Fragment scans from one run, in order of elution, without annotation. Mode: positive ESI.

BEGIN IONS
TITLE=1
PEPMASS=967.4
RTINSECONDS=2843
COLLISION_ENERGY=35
650.9 158
708.9 150
919.1 999
955.9 231
END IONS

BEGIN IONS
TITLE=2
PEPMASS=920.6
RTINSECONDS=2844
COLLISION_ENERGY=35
763.0 665
774.6 999
877.1 169
920.4 122
END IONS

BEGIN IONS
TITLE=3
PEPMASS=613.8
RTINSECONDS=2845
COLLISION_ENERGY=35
275.9 244
358.3 73
415.2 226
456.1 123
499.0 98
568.1 106
584.9 999
END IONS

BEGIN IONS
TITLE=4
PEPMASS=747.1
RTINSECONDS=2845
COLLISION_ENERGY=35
580.7 518
703.6 608
729.0 814
738.5 999
END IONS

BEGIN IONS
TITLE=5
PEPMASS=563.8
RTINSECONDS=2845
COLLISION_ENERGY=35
196.5 123
254.4 163
255.2 85
291.1 308
313.2 162
316.5 409
317.4 426
325.5 224
439.1 299
450.0 92
487.1 261
536.4 999
537.4 133
544.7 602
547.0 640
END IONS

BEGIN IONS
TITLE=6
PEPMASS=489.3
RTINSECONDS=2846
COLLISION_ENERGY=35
135.2 18
177.0 34
207.5 12
220.0 17
230.0 107
252.3 94
265.0 90
273.7 147
317.5 117
361.7 75
383.5 63
389.3 77
397.5 44
415.0 55
428.0 50
433.1 37
435.1 59
436.9 26
442.5 18
447.1 65
459.2 15
460.9 28
465.0 42
471.0 223
472.1 999
472.9 173
480.7 435
END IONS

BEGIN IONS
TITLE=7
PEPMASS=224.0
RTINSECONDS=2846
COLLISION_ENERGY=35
123.2 14
147.0 19
177.0 31
180.0 22
182.8 999
200.9 49
206.1 117
207.1 278
208.1 69
214.8 66
END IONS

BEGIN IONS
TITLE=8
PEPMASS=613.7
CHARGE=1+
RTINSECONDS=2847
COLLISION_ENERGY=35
469.1 330
555.4 202
567.7 999
595.8 519
613.9 172
END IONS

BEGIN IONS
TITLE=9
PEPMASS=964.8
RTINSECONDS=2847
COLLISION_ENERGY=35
549.9 297
782.3 277
948.4 999
END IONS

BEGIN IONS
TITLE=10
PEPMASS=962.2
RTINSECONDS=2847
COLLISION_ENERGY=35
385.6 999
513.1 668
END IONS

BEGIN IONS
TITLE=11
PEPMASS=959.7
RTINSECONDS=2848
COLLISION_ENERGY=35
353.6 155
827.1 577
918.2 999
924.1 497
END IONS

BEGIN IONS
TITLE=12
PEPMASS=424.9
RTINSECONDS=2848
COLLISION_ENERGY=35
239.0 183
311.1 498
331.2 209
334.4 366
338.0 440
365.2 218
373.7 230
376.8 194
379.1 573
383.1 253
397.2 151
405.4 105
406.3 453
407.2 999
END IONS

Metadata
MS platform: LTQ-FT (Thermo Fisher Scientific)
Sample: blank or medium control
Dataset: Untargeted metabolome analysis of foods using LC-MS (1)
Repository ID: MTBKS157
